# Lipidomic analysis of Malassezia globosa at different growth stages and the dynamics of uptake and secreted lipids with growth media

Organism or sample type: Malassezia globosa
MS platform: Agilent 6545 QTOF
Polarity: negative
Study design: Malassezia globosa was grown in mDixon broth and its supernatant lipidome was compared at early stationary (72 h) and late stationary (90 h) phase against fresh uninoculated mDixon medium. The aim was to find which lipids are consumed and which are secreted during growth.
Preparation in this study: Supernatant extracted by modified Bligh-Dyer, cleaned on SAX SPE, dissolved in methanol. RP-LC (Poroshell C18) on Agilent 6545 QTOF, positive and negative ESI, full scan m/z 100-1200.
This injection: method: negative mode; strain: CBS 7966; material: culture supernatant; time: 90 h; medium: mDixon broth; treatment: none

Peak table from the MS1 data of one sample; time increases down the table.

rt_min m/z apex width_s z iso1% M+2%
25.88 241.057 1.2e3 4 - - -
25.88 381.233 9.5e2 6 - - -
25.88 264.056 1.2e3 11 - - -
25.90 315.076 9.4e2 6 - - -
25.90 452.922 1.1e3 9 - - -
25.91 175.003 1.5e3 8 - - -
25.91 415.319 1.4e3 4 - - -
25.91 161.063 9.9e2 4 - - -
25.93 180.973 1.5e3 2 - - -
25.93 104.954 1.0e3 4 - - -
25.95 133.010 1.9e3 7 - - -
25.98 144.052 1.9e3 9 - - -
25.98 116.928 1.1e3 2 - - -
26.00 232.013 9.5e2 6 - - -
26.00 415.311 1.2e3 10 - - -
26.01 166.042 1.4e3 1 - - -
26.04 415.308 1.9e3 2 - - -
26.04 203.000 1.1e3 2 - - -
26.07 271.988 9.9e2 8 - - -
26.09 203.000 1.0e3 3 - - -
26.09 265.149 9.9e2 2 - - -
26.10 128.001 1.2e3 4 - - -
26.11 415.322 1.5e3 4 - - -
26.12 289.059 1.4e3 4 - - -
26.12 218.994 1.1e3 2 - - -
26.12 134.895 1.2e3 3 - - -
26.15 474.316 1.6e3 9 - - -
26.15 113.002 9.9e2 2 - - -
26.17 104.001 1.8e3 7 - - -
26.18 730.621 1.4e3 16 - - -
26.19 415.309 1.6e3 8 - - -
26.19 157.015 1.6e3 5 - - -
26.23 275.057 1.0e3 4 - - -
26.24 371.067 1.2e3 11 - - -
26.24 316.948 2.1e3 13 - - -
26.26 132.868 2.4e3 14 - - -
26.27 139.007 1.4e3 7 - - -
26.27 218.929 1.1e3 3 - - -
26.27 217.054 1.1e3 3 - - -
26.28 289.058 1.3e3 10 - - -
26.28 241.058 1.2e3 6 - - -
26.29 113.002 1.6e3 9 - - -
26.29 225.026 1.0e3 11 - - -
26.32 399.313 1.1e3 2 - - -
26.32 272.984 1.7e3 2 - - -
26.35 304.052 1.0e3 9 - - -
26.35 157.015 1.1e3 6 - - -
26.36 314.080 1.1e3 10 - - -
26.36 416.324 1.2e3 3 - - -
26.36 217.054 1.1e3 3 - - -
26.36 113.004 1.0e3 5 - - -
26.38 166.041 1.2e3 10 - - -
26.38 203.001 9.8e2 9 - - -
26.39 102.957 2.0e3 3 - - -
26.39 170.833 1.2e3 9 - - -
26.41 509.317 1.9e3 23 - - -
26.41 112.007 1.1e3 3 - - -
26.42 218.993 1.2e3 5 - - -
26.43 358.983 1.1e3 12 - - -
26.43 415.324 9.5e2 4 - - -
26.44 128.002 1.3e3 1 - - -
26.46 129.003 1.2e3 10 - - -
26.46 289.058 1.1e3 5 - - -
26.46 157.015 1.0e3 5 - - -
26.49 177.002 1.1e3 3 - - -
26.49 489.316 9.6e2 7 - - -
26.49 114.005 1.1e3 4 - - -
26.50 415.312 1.7e3 27 1 41 -
26.50 520.910 1.3e3 6 - - -
26.50 315.077 1.1e3 6 - - -
26.51 161.062 1.2e3 4 - - -
26.54 103.057 1.8e3 2 - - -
26.55 224.029 1.2e3 10 - - -
26.56 128.999 1.5e3 7 - - -
26.57 186.008 1.0e3 3 - - -
26.58 134.865 2.6e3 5 - - -
26.58 149.009 1.5e3 7 - - -
26.60 104.001 2.1e3 3 - - -
26.61 128.999 1.3e3 8 - - -
26.62 415.313 1.7e3 6 - - -
26.62 454.292 1.2e3 19 - - -
26.62 955.971 1.6e3 7 - - -
26.63 242.177 1.2e3 3 - - -
26.64 486.368 9.8e2 2 - - -
26.65 112.006 1.3e3 2 - - -
26.66 457.300 2.1e3 3 - - -
26.67 232.013 1.2e3 3 - - -
26.70 762.602 9.8e2 31 - - -
26.70 415.313 1.6e3 3 1 41 -
26.71 129.976 1.1e3 3 - - -
26.72 472.384 9.6e2 3 - - -
26.73 1175.780 1.2e3 18 - - -
26.73 299.258 9.7e2 4 - - -
26.73 272.984 1.3e3 9 - - -
26.75 170.833 1.0e3 3 - - -
26.75 384.936 1.6e3 5 - - -
26.76 460.322 1.2e3 4 - - -
26.76 567.381 9.8e2 9 - - -
26.76 452.923 1.2e3 14 - - -
26.77 1036.996 9.8e2 5 - - -
